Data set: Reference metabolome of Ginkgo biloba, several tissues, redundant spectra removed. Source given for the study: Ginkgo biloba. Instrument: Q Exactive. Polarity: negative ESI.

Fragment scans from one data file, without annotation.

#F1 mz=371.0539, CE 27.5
57.033 73
109.028 43
121.028 39
125.023 999
126.026 24
137.023 130
149.023 52
164.011 43
165.018 143
177.018 686
178.022 28
197.045 94
303.051 83
335.078 67

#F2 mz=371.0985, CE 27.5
67.017 51
71.012 40
93.033 268
111.044 48
121.028 133
137.023 57
153.055 80
155.034 43
165.091 102
173.045 999
197.045 137
203.107 35
221.118 54
371.098 122

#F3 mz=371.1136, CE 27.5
119.049 43
121.028 15
133.029 18
134.036 999
135.040 18
136.015 30
137.023 24
147.044 58
149.060 429
153.055 15
177.055 37
179.034 30
192.042 86
371.114 420

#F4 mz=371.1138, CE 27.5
59.012 94
93.033 107
121.028 184
123.044 108
149.023 143
150.031 53
151.039 137
165.018 53
177.019 157
178.026 155
179.034 999
192.042 116
193.050 104
327.270 94

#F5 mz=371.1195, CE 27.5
59.012 16
71.012 10
85.028 90
87.007 23
93.033 28
111.044 11
127.039 21
190.987 10
191.055 999
192.059 25
371.120 10

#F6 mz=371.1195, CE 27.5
59.012 16
85.028 84
87.007 20
93.033 27
111.044 11
127.039 20
173.045 10
190.987 10
191.055 999
192.059 26

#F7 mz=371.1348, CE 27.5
59.012 25
71.012 43
85.028 23
93.033 24
101.023 24
107.049 32
113.023 23
161.045 23
163.075 43
165.091 999
166.095 27
173.045 40
209.081 359
371.135 199

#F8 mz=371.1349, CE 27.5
59.012 29
67.018 44
71.012 26
83.049 11
93.033 242
111.044 54
137.023 47
153.091 91
155.034 42
173.045 999
174.048 13
191.055 28
197.081 46
371.135 71

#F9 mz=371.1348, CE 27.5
59.012 460
71.012 25
72.992 35
106.041 18
125.023 42
147.081 35
149.060 654
151.039 21
167.034 112
191.055 44
209.081 999
210.085 37
251.056 21
371.135 663

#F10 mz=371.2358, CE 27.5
59.012 24
117.033 508
118.041 71
119.049 639
121.028 181
123.044 40
133.028 33
134.036 25
145.028 999
162.032 55
163.039 212
253.217 124
327.269 408
328.272 31

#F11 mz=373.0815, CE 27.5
92.025 15
106.041 76
119.049 104
121.028 56
133.065 27
161.096 11
175.112 16
189.128 27
203.143 14
329.285 999

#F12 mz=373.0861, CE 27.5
92.025 16
106.041 84
119.049 102
121.028 63
133.065 33
161.096 14
175.112 15
189.128 29
203.144 19
217.159 10
329.285 999

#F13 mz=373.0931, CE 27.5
59.012 255
103.054 418
108.020 999
109.029 48
123.044 550
151.039 69
163.003 147
175.039 59
177.055 132
190.026 44
193.050 492
205.050 280
239.056 96
249.040 794

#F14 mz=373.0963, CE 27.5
59.012 48
93.033 18
120.995 999
121.029 17
136.015 14
147.044 39
151.039 36
173.045 57
192.078 298
207.102 137
251.092 410
252.096 26
329.285 54
373.094 30

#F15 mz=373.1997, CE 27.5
92.025 11
106.041 53
107.049 10
119.049 11
121.028 80
247.207 999
248.210 39
255.233 10
291.197 772
292.201 36
329.248 11
329.285 23

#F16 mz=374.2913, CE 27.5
59.012 999
314.271 18

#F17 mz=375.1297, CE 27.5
59.012 999
71.012 18
101.023 13
113.023 11
120.020 25
138.031 64
153.055 689
154.058 23
161.044 36

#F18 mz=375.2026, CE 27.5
59.012 999
71.012 22
85.028 11
101.023 20
113.023 10
161.045 20
315.182 26

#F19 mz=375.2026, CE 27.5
59.012 999
71.012 29
85.028 13
101.023 18
113.023 13
161.045 25
315.182 11

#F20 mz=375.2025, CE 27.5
59.012 999
71.012 25
89.023 20
101.023 16
113.023 10
161.045 22
285.207 12

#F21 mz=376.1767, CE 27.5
59.012 210
60.016 16
68.997 507
72.992 12
96.959 39
96.992 509
230.155 419
231.090 20
231.159 25
232.170 38
259.085 29
288.161 12
316.156 159
376.177 999

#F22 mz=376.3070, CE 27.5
59.012 999
60.016 10
316.285 11

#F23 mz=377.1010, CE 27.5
59.012 551
61.987 999
71.012 158
89.023 104
93.033 138
135.044 597
137.023 103
165.055 127
167.034 174
173.045 247
179.034 470
183.102 96
233.046 331
341.089 167

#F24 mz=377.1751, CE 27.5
59.012 60
86.023 148
127.086 119
128.034 999
153.066 77
161.100 576
171.077 419
215.067 54
227.035 70
248.133 117
255.030 104
284.033 113
300.028 43
377.174 149

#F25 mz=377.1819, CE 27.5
59.012 464
71.012 608
73.028 255
83.012 157
85.028 341
99.007 116
101.023 622
113.023 290
149.096 339
161.045 359
179.107 115
333.193 149
341.087 181
377.182 999

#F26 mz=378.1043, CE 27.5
59.012 179
60.016 20
61.017 27
61.987 999
71.012 31
85.028 13
89.023 11
93.033 13
96.959 239
101.023 23
113.023 11
120.995 17
137.023 19
241.002 333

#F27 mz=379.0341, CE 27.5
59.012 32
71.012 43
79.956 21
80.964 24
87.007 15
93.033 24
96.934 16
96.959 999
101.023 28
146.081 69
179.034 16
241.002 491
299.078 21
379.034 562

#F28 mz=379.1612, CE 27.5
57.033 812
59.012 928
71.012 90
73.028 45
81.033 23
83.012 32
85.028 63
99.044 999
101.023 284
113.023 47
125.023 331
161.044 44
235.118 264
277.128 20

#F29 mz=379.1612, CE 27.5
57.033 947
59.012 999
71.012 79
73.028 44
85.028 75
99.044 984
101.023 330
113.023 52
125.023 357
143.034 35
161.044 45
235.118 278
277.129 67
379.162 30

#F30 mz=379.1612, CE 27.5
59.012 999
71.012 69
85.028 24
89.023 96
96.959 51
101.023 54
113.023 30
119.034 29
120.996 14
139.076 21
241.003 25
319.140 353
320.143 23
379.160 49

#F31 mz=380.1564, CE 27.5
59.012 163
71.012 274
71.049 58
85.028 23
88.039 43
89.023 85
99.044 19
101.023 72
113.023 41
119.034 31
128.071 24
146.081 524
308.135 65
380.156 999

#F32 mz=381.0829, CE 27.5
59.013 33
108.992 198
139.003 35
145.029 35
164.982 999
165.988 41
166.998 38
173.096 36
182.993 374
193.985 51
201.091 54
247.097 36
309.098 431
381.083 410

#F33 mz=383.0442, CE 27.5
57.033 252
73.028 200
83.012 425
93.033 544
96.959 642
99.007 117
101.023 38
127.002 999
137.023 475
180.042 38
189.003 557
245.012 39
309.135 37
383.045 190

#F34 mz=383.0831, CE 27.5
59.012 19
85.028 77
87.007 15
93.033 30
111.044 11
127.039 18
173.045 13
190.988 11
191.055 999
192.059 29

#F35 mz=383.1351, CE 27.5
67.017 34
69.033 48
93.033 239
96.959 64
97.028 308
109.028 356
111.044 42
137.023 40
153.018 452
155.034 39
173.045 999
191.055 54
209.081 43
383.133 33

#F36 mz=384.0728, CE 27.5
59.012 10
61.987 999
221.061 12
250.064 71
278.058 54
293.082 24
306.053 39
321.077 179
322.080 13
369.094 19

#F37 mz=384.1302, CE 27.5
59.012 153
71.012 271
73.028 102
74.023 185
83.012 57
85.028 151
96.959 94
101.023 242
113.023 120
147.044 490
161.045 135
164.071 65
236.077 130
384.130 999

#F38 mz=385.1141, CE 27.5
59.012 42
119.015 12
119.049 944
120.052 21
130.086 10
162.986 12
163.039 999
164.043 24
325.095 11

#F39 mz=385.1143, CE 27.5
59.012 999
71.012 539
73.028 51
78.917 86
85.028 105
89.023 521
96.959 334
101.023 283
113.023 230
119.034 287
161.060 121
204.997 60
205.050 458
297.041 55

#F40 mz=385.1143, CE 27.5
119.049 414
127.002 16
162.986 12
163.039 999
164.042 20
174.016 19
189.003 13
325.091 11
385.114 29

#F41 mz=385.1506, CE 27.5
59.012 71
142.997 135
154.997 84
173.008 130
211.133 150
237.149 93
239.165 111
249.149 93
255.030 48
255.160 78
267.124 83
284.033 64
355.140 628
385.151 999

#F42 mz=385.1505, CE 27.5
59.012 999
101.023 10
271.026 16
300.028 20

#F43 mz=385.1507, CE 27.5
71.012 40
73.028 11
85.028 25
101.023 29
106.041 12
113.023 20
149.096 12
161.045 21
177.091 129
179.107 999
180.110 22
223.097 374
224.100 13
385.151 178

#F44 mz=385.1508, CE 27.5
59.012 60
83.012 48
124.987 84
142.997 240
154.998 300
173.008 279
211.133 104
237.149 97
255.160 85
267.124 74
311.114 65
355.140 999
356.143 45
385.151 370

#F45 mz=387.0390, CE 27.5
59.012 61
71.012 27
78.958 71
79.956 24
89.023 22
96.934 17
96.959 999
96.968 145
101.023 17
109.028 24
125.023 32
189.055 18
289.072 19
305.067 57

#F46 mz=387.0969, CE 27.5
59.012 96
71.012 48
85.028 15
89.023 60
96.959 567
101.023 48
113.023 26
119.034 21
127.075 38
145.086 41
173.045 15
241.002 39
307.140 105
387.096 999

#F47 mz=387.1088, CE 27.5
59.012 208
61.987 203
85.028 999
93.033 109
121.028 257
123.044 104
149.024 117
171.044 182
179.034 688
191.034 289
193.050 105
195.065 138
201.055 230
387.108 280

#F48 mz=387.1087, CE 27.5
121.028 73
123.044 87
149.023 206
150.031 91
151.039 62
162.031 208
165.055 72
177.018 993
178.026 689
179.033 56
180.042 516
192.042 802
193.050 999
195.066 864

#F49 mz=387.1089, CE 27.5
59.012 206
61.987 169
136.016 98
137.060 232
151.039 124
161.023 129
162.031 999
164.083 78
177.055 777
178.026 165
193.050 150
209.045 937
313.108 90
387.108 340

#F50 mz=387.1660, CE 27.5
59.012 73
71.012 106
87.007 175
111.007 39
115.002 606
139.002 60
157.013 92
175.024 999
241.144 41
261.149 35
269.140 66
287.152 52
307.155 70
327.145 75

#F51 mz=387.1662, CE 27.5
59.012 84
71.012 128
87.007 165
111.007 39
115.002 563
139.003 70
157.013 96
175.024 999
241.144 39
261.150 62
269.139 60
287.150 45
307.155 103
327.145 83

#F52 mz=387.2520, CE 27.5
59.012 177
305.249 999
306.252 45
387.252 168

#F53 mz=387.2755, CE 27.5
59.012 999

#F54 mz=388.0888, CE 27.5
61.987 999

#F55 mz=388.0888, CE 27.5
59.012 11
61.987 999
96.959 17
173.045 15

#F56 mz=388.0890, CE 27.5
59.012 15
61.987 999
96.959 18
173.045 14

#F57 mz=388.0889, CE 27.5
59.012 26
61.987 999

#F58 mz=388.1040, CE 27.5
59.012 83
96.959 417
109.028 94
125.023 596
137.023 195
139.039 159
165.018 165
167.034 152
179.034 138
219.066 143
221.045 85
305.067 999
306.071 63
388.103 247

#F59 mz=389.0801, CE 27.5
59.012 158
150.031 225
151.039 97
152.010 215
162.031 261
163.039 53
165.055 160
167.034 134
177.055 60
179.034 207
180.042 623
194.058 49
195.066 999
374.103 45

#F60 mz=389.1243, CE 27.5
59.012 302
61.987 485
124.015 71
138.031 60
152.010 999
153.018 123
163.003 149
167.034 787
178.026 70
179.034 122
193.050 93
209.009 95
374.100 179
389.124 830

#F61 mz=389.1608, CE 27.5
59.012 93
163.039 102
175.039 290
176.047 85
180.042 81
189.055 112
190.063 314
191.071 238
193.050 90
205.086 222
207.066 69
208.074 270
359.150 999
360.154 64

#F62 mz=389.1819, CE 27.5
59.012 999
71.012 35
73.028 15
85.028 14
89.023 11
101.023 36
109.028 17
113.023 19
137.023 14
161.045 34
327.088 16
329.161 77

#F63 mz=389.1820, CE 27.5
59.012 999
101.023 10

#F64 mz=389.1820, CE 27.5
59.012 999
71.012 157
85.028 28
87.008 10
89.023 284
101.023 86
113.023 73
119.034 101
131.034 15
137.023 15
143.034 18
161.045 35
179.055 73
329.160 19

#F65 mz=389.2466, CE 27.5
59.013 999
61.987 228
71.012 117
135.935 129
137.023 128
140.177 162
152.010 179
167.034 193
275.203 121
310.717 122
343.027 124
345.282 255

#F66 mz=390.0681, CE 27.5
61.987 999
93.033 13
121.028 77
137.023 10
165.018 811
166.021 19
207.029 28
327.072 606
328.076 28

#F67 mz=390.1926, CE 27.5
59.012 46
68.997 84
83.000 37
94.065 39
96.992 45
99.007 55
109.016 249
140.034 38
227.071 158
228.074 295
250.072 44
302.177 42
330.171 212
390.193 999

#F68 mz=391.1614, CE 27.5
59.012 205
67.017 43
71.012 38
93.033 241
111.044 51
137.023 59
137.096 35
155.034 49
155.107 68
173.045 999
174.048 28
199.097 70
217.108 265
391.161 280

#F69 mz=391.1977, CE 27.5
59.012 999
71.012 43
85.028 13
89.023 44
101.023 35
113.023 25
119.034 31
136.015 23
143.034 11
151.039 33
161.044 17
179.056 11
331.177 35
391.199 13

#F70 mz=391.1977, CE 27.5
59.012 999
71.012 48
89.023 68
101.023 33
113.023 26
119.034 34
136.015 56
151.039 57
161.045 25
162.031 93
177.055 106
179.055 22
195.066 22
331.176 39

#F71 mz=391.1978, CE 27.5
59.012 999
373.203 12

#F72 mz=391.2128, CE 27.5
59.012 999
69.033 47
71.012 44
73.028 27
89.023 34
101.023 43
109.016 38
250.073 25
251.077 31
267.174 44
269.191 50
313.181 140
331.188 67
391.213 786

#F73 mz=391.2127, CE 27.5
59.012 999
60.016 19
61.987 14
71.012 20
73.028 21
139.076 14
219.140 15
269.191 28
287.203 25
313.182 58
331.194 33
373.202 238
374.206 20
391.213 729

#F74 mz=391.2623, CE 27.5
59.012 999
71.012 32
89.023 133
93.923 27
279.231 35
315.870 34
331.178 47

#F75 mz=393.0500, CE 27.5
59.012 41
71.012 12
72.992 12
79.956 24
80.964 28
87.007 16
96.935 13
96.959 999
96.986 13
143.016 14
179.035 12
241.002 261
382.708 17
393.050 657

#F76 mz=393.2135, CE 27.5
59.012 999
71.012 36
73.028 13
85.028 18
89.023 12
101.023 26
113.023 19
161.045 48
333.192 64
393.212 14

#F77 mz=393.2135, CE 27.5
59.012 999
71.012 42
72.992 70
73.028 21
101.023 34
121.028 21
125.023 37
149.023 45
161.045 26
177.018 117
287.167 28
331.155 31
333.192 116
347.114 52

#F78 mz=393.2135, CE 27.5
59.012 999
71.012 36
73.028 13
85.028 18
89.023 12
101.023 26
113.023 19
161.045 48
333.192 64
393.212 14

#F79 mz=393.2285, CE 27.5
59.012 42
71.012 908
115.002 222
133.013 14
141.867 14
143.864 10
161.875 12
199.170 171
249.186 26
277.217 999
278.221 45
291.131 26

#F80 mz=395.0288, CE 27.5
79.956 14
80.964 27
96.933 13
96.959 999
101.023 13
109.028 136
123.044 15
151.039 12
153.018 221
195.030 21
241.002 773
242.005 27
315.072 58
395.029 764

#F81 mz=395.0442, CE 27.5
79.956 48
96.931 11
96.959 999
96.984 14
226.063 16
285.077 10
367.140 13
395.044 242

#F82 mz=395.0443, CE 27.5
59.012 19
71.012 32
79.956 46
96.934 17
96.959 999
107.049 14
135.044 13
153.054 20
167.070 12
171.065 22
181.050 65
225.055 16
226.064 14
395.045 340

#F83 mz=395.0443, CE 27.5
79.956 50
96.934 15
96.959 999
225.055 12
226.063 15
270.053 11
395.044 333

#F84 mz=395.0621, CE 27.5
59.012 30
60.992 132
88.987 999
89.008 16
97.065 19
99.044 16
101.023 11
125.023 25
159.065 16
173.045 15
305.067 26

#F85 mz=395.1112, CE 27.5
59.012 410
73.028 147
87.007 126
88.987 999
93.033 314
96.959 282
128.034 147
137.023 268
153.018 166
173.045 452
197.045 229
197.081 198
218.103 166
395.112 168

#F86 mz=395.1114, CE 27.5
57.033 132
59.012 999
71.012 201
89.023 132
93.033 124
96.959 286
99.044 163
101.023 201
113.023 113
141.055 147
161.045 135
173.044 214
303.109 209
395.108 177

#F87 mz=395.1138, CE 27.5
81.033 201
95.012 81
107.012 105
108.020 130
123.007 99
125.023 254
151.003 999
152.010 390
215.034 118
215.107 279
243.102 417
259.097 134
351.121 101
395.112 298

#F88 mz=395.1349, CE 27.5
59.012 15
73.028 12
79.956 53
96.959 999
96.983 15
101.023 18
195.066 14
207.175 13
225.055 13
226.062 15
233.154 17
242.022 28
289.072 23
395.133 192

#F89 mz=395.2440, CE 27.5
59.012 67
71.012 805
72.016 10
115.002 176
133.013 14
277.217 18
279.233 999
280.236 62
288.984 18

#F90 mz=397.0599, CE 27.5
79.956 15
96.959 122
108.020 292
122.975 31
123.044 138
133.028 15
152.010 685
153.014 15
167.034 999
168.038 28
177.019 11
229.017 70
353.030 11
397.060 74

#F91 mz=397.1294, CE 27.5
59.012 56
65.997 71
67.017 38
81.033 256
95.012 124
107.012 165
108.020 210
109.028 155
123.007 131
125.023 392
151.003 999
152.010 146
153.018 48
397.129 429
